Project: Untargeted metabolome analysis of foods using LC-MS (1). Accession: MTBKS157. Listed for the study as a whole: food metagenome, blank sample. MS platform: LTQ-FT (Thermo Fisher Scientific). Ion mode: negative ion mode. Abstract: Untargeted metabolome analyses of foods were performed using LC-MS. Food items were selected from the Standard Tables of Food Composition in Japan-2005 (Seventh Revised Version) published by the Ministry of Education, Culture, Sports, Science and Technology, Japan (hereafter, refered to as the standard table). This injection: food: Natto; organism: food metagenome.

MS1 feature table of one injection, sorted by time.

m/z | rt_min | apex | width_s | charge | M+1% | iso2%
476.278 | 79.26 | 1.8e6 | 22 | 1 | 24 | 2
953.563 | 79.26 | 3.4e5 | 18 | 1 | 48 | 11
562.315 | 80.40 | 3.2e6 | 28 | 1 | 29 | 5
1079.633 | 80.40 | 3.3e5 | 20 | 1 | 57 | 20
502.294 | 80.44 | 3.8e5 | 30 | 1 | 24 | 2
993.596 | 80.58 | 1.2e6 | 20 | 1 | 52 | 14
953.564 | 80.73 | 3.8e6 | 20 | 1 | 50 | 15
476.278 | 80.76 | 7.4e6 | 26 | 1 | 25 | 2
593.274 | 80.95 | 3.6e5 | 41 | 1 | 28 | 3
452.278 | 83.50 | 3.8e5 | 26 | 1 | 21 | 1
593.272 | 83.63 | 3.6e6 | 48 | 1 | 29 | 5
452.278 | 85.59 | 3.0e6 | 29 | 1 | 21 | 1
905.564 | 85.59 | 6.6e5 | 23 | 1 | 45 | 12
1022.640 | 85.77 | 4.5e5 | 26 | 1 | 60 | 16
971.612 | 85.81 | 3.8e5 | 22 | 1 | 50 | 12
1036.655 | 85.84 | 6.4e5 | 19 | 1 | 59 | 18
1083.664 | 85.99 | 4.2e5 | 29 | 1 | 56 | 19
546.321 | 85.99 | 3.7e5 | 24 | 1 | 29 | 3
564.330 | 86.13 | 2.8e6 | 42 | 1 | 29 | 5
577.350 | 86.17 | 4.0e5 | 25 | 1 | 33 | 4
364.249 | 86.47 | 3.6e5 | 19 | 1 | 20 | 2
1036.655 | 87.11 | 4.5e5 | 39 | 1 | 60 | 18
478.294 | 88.27 | 7.2e5 | 34 | 1 | 23 | 2
997.630 | 88.30 | 3.6e5 | 29 | 1 | 53 | 16
564.330 | 88.56 | 7.5e6 | 63 | 1 | 29 | 5
1083.665 | 88.56 | 2.5e6 | 58 | 1 | 60 | 21
504.310 | 88.63 | 8.5e5 | 66 | 1 | 26 | 3
378.265 | 88.73 | 5.7e5 | 12 | 1 | 24 | 2
897.601 | 88.79 | 3.6e5 | 18 | 1 | 46 | 12
1036.656 | 89.04 | 3.0e6 | 19 | 1 | 62 | 20
1050.673 | 89.11 | 1.4e6 | 16 | 1 | 59 | 20
328.249 | 89.43 | 4.1e5 | 23 | 1 | 16 | 1
1034.640 | 89.52 | 1.2e6 | 18 | 1 | 59 | -
1022.640 | 89.52 | 4.8e5 | 18 | 1 | 57 | -
1024.655 | 89.86 | 1.2e6 | 31 | 1 | 57 | 18
964.598 | 90.05 | 5.4e5 | 17 | 1 | 52 | 15
1050.671 | 90.17 | 5.1e5 | 33 | 1 | 61 | 20
1034.639 | 90.52 | 1.8e6 | 23 | 1 | 61 | 20
366.265 | 91.44 | 1.2e6 | 22 | 1 | 20 | 2
595.289 | 91.57 | 1.1e6 | 88 | 1 | 29 | -
1050.670 | 91.95 | 3.4e6 | 32 | 1 | 60 | 20
1048.656 | 92.26 | 3.4e5 | 29 | 1 | 60 | -
1036.655 | 92.55 | 8.8e5 | 22 | 1 | 60 | -
1020.625 | 92.59 | 8.3e5 | 31 | 1 | 58 | 19
978.616 | 92.81 | 1.1e6 | 30 | 1 | 55 | 18
1038.672 | 92.85 | 6.5e6 | 21 | 1 | 57 | 19
1048.655 | 93.41 | 1.6e6 | 23 | 1 | 61 | 21
380.280 | 93.66 | 2.9e6 | 20 | 1 | 22 | 2
761.568 | 93.70 | 5.7e5 | 20 | 1 | 48 | 9
336.254 | 93.70 | 3.4e5 | 24 | 1 | 17 | 2
380.281 | 93.91 | 1.1e6 | 9 | - | - | -
1094.697 | 94.12 | 5.1e5 | 29 | 1 | 63 | -
808.551 | 94.97 | 3.6e5 | 101 | - | - | -
1040.630 | 95.10 | 3.9e5 | 21 | 1 | 61 | 19
1034.639 | 95.50 | 3.4e6 | 16 | 1 | 58 | 20
1050.674 | 95.50 | 3.7e5 | 32 | 1 | 62 | -
1024.606 | 95.53 | 4.8e5 | 35 | 1 | 55 | 19
1052.687 | 95.75 | 7.2e6 | 26 | 1 | 61 | 20
992.629 | 96.08 | 4.1e6 | 24 | 1 | 57 | 18
1024.602 | 96.26 | 7.1e5 | 27 | - | - | -
1025.605 | 96.41 | 4.0e5 | 27 | - | - | -
1110.730 | 96.57 | 1.2e6 | 24 | 1 | 64 | 23
992.628 | 96.74 | 4.0e6 | 24 | 1 | 57 | 19
1108.713 | 96.96 | 1.4e6 | 16 | 1 | 63 | -
595.289 | 97.40 | 6.3e5 | 134 | 1 | 29 | 4
978.615 | 97.45 | 4.3e5 | 25 | 1 | 57 | 16
356.281 | 97.81 | 8.1e5 | 22 | 1 | 19 | 2
1048.656 | 98.30 | 1.1e6 | 26 | 1 | 61 | 24
992.633 | 98.33 | 1.1e6 | 27 | 1 | 58 | 18
1018.648 | 98.33 | 6.4e5 | 19 | 1 | 58 | -
1038.623 | 98.46 | 7.0e5 | 35 | 1 | 56 | -
1006.646 | 98.91 | 4.5e7 | 38 | 1 | 55 | 18
1022.680 | 99.38 | 5.4e5 | 18 | 1 | 41 | 14
1038.620 | 99.47 | 1.8e6 | 17 | 1 | 58 | 20
1124.747 | 99.54 | 1.6e6 | 33 | 1 | 61 | 22
1122.736 | 99.67 | 6.7e5 | 32 | 1 | 67 | -
992.631 | 99.90 | 1.2e7 | 27 | 1 | 56 | 18
1006.647 | 100.09 | 1.1e7 | 25 | 1 | 59 | 20
1035.681 | 100.29 | 3.2e5 | 32 | 1 | 26 | 7
1066.706 | 100.32 | 3.7e5 | 20 | 1 | 56 | 17
1020.661 | 100.35 | 7.4e6 | 16 | 1 | 58 | 19
1038.620 | 100.44 | 1.5e6 | 11 | 1 | 59 | 22
370.297 | 100.47 | 5.6e5 | 18 | 1 | 20 | 2
1032.662 | 100.50 | 2.4e6 | 20 | 1 | 61 | -
992.632 | 100.69 | 1.5e6 | 13 | 1 | 56 | 17
1052.636 | 100.81 | 3.6e6 | 20 | 1 | 60 | 21
1006.648 | 100.84 | 1.1e7 | 14 | 1 | 60 | 20
1021.664 | 101.04 | 5.6e7 | 22 | - | - | -
1020.663 | 101.12 | 9.8e7 | 24 | - | - | -
1022.669 | 101.12 | 1.9e7 | 24 | 1 | 24 | 4
1052.642 | 101.34 | 2.5e6 | 12 | 1 | 57 | 19
1036.702 | 101.37 | 9.9e5 | 13 | 1 | 28 | 13
1006.647 | 101.65 | 4.2e7 | 12 | 1 | 56 | 19
1006.606 | 101.70 | 3.3e5 | 16 | 1 | 47 | 34
1034.678 | 101.86 | 1.4e7 | 16 | 1 | 61 | 21
1023.674 | 101.90 | 6.7e5 | 16 | 1 | 17 | 2
1052.637 | 102.03 | 8.0e5 | 16 | 1 | 63 | 19
1006.646 | 102.08 | 6.4e6 | 12 | 1 | 59 | 19
370.297 | 102.17 | 3.3e5 | 12 | 1 | 19 | -
1023.674 | 102.30 | 5.5e5 | 12 | 1 | 16 | 2
1034.617 | 102.36 | 7.7e5 | 10 | 1 | 50 | 19
1034.676 | 102.39 | 7.7e7 | 15 | 1 | 59 | 20
1066.656 | 103.00 | 3.3e5 | 12 | 1 | 54 | 18
1020.625 | 103.26 | 3.9e5 | 26 | 1 | 85 | 18
1020.661 | 103.28 | 2.9e7 | 24 | 1 | 57 | 20
1048.695 | 103.41 | 1.2e7 | 20 | 1 | 61 | 21
1034.639 | 103.66 | 4.0e5 | 16 | - | - | -
1048.654 | 104.26 | 4.3e5 | 23 | 1 | 34 | 6
1048.694 | 104.34 | 3.3e7 | 24 | 1 | 59 | 20
1034.679 | 104.57 | 2.4e7 | 27 | 1 | 58 | 20
1034.640 | 104.60 | 3.7e5 | 16 | 1 | 39 | 12
1020.668 | 104.73 | 1.5e6 | 28 | 1 | 60 | 19
1048.654 | 104.90 | 4.5e5 | 13 | 1 | 28 | 9
1048.694 | 104.93 | 2.6e7 | 15 | 1 | 60 | 20
1062.716 | 104.96 | 1.8e6 | 9 | 1 | 61 | -
